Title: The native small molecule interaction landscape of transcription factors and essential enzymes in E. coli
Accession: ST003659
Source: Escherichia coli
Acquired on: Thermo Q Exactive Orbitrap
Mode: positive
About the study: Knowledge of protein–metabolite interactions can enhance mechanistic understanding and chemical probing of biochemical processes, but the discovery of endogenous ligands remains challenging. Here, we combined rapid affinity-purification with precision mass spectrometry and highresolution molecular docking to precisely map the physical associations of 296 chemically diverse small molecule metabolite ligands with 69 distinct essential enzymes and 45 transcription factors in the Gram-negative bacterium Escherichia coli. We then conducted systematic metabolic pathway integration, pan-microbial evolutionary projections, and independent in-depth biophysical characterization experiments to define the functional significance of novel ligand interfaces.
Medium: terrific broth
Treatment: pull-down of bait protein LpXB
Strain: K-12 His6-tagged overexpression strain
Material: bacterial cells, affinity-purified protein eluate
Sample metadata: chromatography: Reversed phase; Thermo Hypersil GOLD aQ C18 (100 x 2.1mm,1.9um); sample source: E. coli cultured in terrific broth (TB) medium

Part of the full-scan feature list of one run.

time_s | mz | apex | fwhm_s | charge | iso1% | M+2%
30 | 265.135 | 1.5e5 | 17 | - | - | -
39 | 265.363 | 1.4e5 | 13 | - | - | -
45 | 265.131 | 1.4e5 | 16 | - | - | -
50 | 326.858 | 4.1e5 | 5 | - | - | -
50 | 250.890 | 3.2e5 | 6 | - | - | -
50 | 327.855 | 2.5e5 | 5 | - | - | -
50 | 260.886 | 2.3e5 | 5 | - | - | -
50 | 220.894 | 2.2e5 | 6 | - | - | -
50 | 221.891 | 2.2e5 | 5 | - | - | -
50 | 184.888 | 1.9e5 | 6 | - | - | -
50 | 154.922 | 1.6e5 | 6 | - | - | -
50 | 184.919 | 1.6e5 | 5 | - | - | -
50 | 261.883 | 1.6e5 | 5 | - | - | -
50 | 224.881 | 1.6e5 | 5 | - | - | -
52 | 128.953 | 9.9e7 | 5 | - | - | -
52 | 234.917 | 3.5e7 | 5 | - | - | -
52 | 274.909 | 2.9e7 | 4 | - | - | -
52 | 168.945 | 1.7e7 | 5 | - | - | -
52 | 380.873 | 8.5e6 | 4 | - | - | -
52 | 318.899 | 6.6e6 | 4 | - | - | -
52 | 124.109 | 5.5e6 | 7 | 1 | 6 | -
52 | 296.917 | 4.1e6 | 4 | - | - | -
52 | 208.938 | 2.7e6 | 4 | - | - | -
52 | 186.109 | 2.2e6 | 5 | 1 | 8 | -
52 | 130.957 | 6.5e5 | 4 | - | - | -
52 | 144.927 | 6.2e5 | 5 | - | - | -
52 | 356.855 | 1.5e5 | 6 | - | - | -
52 | 349.230 | 1.4e5 | 4 | - | - | -
55 | 301.224 | 9.8e5 | 6 | - | - | -
56 | 239.224 | 1.6e9 | 8 | 1 | 14 | 33
56 | 297.183 | 7.7e7 | 5 | 1 | 14 | 66
56 | 219.242 | 2.2e7 | 7 | 1 | 14 | -
56 | 240.221 | 1.1e7 | 7 | - | - | -
56 | 277.201 | 1.1e7 | 6 | 1 | 15 | 32
56 | 160.086 | 9.4e6 | 7 | 1 | 8 | 31
56 | 301.176 | 7.2e6 | 5 | - | - | -
56 | 255.219 | 7.1e6 | 8 | 1 | 11 | 30
56 | 242.218 | 3.7e6 | 7 | 1 | 17 | -
56 | 494.235 | 2.8e6 | 5 | - | - | -
56 | 492.238 | 2.1e6 | 5 | - | - | -
